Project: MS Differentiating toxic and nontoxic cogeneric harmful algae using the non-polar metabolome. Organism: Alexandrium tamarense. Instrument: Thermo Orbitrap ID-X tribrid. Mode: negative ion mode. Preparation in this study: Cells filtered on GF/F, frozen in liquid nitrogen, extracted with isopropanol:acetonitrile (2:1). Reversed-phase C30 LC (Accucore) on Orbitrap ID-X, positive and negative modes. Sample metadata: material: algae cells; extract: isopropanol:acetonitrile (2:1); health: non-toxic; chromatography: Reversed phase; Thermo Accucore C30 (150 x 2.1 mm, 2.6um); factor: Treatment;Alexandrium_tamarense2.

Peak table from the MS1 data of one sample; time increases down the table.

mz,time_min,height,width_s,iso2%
538.751,1.58,3.1e5,7,-
463.217,1.59,3.9e5,4,-
546.743,1.59,2.8e5,7,-
363.058,1.60,2.0e5,8,-
300.226,1.60,1.9e5,9,-
343.227,1.61,1.0e6,8,-
341.212,1.61,3.9e5,8,-
361.061,1.61,2.8e5,6,-
407.280,1.61,2.7e5,19,-
541.249,1.61,2.2e5,8,-
461.268,1.61,1.8e5,11,-
613.305,1.61,1.8e5,6,-
657.331,1.61,1.6e5,7,-
353.200,1.62,6.7e5,6,-
543.355,1.62,3.3e5,53,-
623.380,1.63,3.0e5,25,-
295.228,1.64,3.1e5,7,-
298.247,1.65,5.6e5,6,-
249.150,1.65,2.4e5,6,-
515.266,1.65,1.8e5,8,-
433.281,1.65,1.6e5,7,-
653.390,1.68,3.1e5,36,-
359.222,1.68,2.4e5,9,-
417.241,1.68,1.9e5,12,-
662.950,1.69,1.2e6,6,-
263.166,1.69,6.9e5,8,-
299.259,1.69,3.2e5,8,-
469.318,1.70,9.2e5,45,-
428.310,1.70,4.1e5,9,-
343.285,1.70,2.0e5,15,-
598.333,1.70,2.0e5,6,-
442.326,1.70,6.9e5,22,-
458.321,1.70,2.5e5,17,-
497.232,1.70,2.4e5,15,-
283.228,1.70,2.2e5,25,-
489.263,1.70,2.1e5,9,-
720.344,1.70,1.8e5,6,-
472.337,1.70,1.8e5,6,-
546.345,1.71,5.6e5,5,-
537.345,1.71,4.2e5,29,-
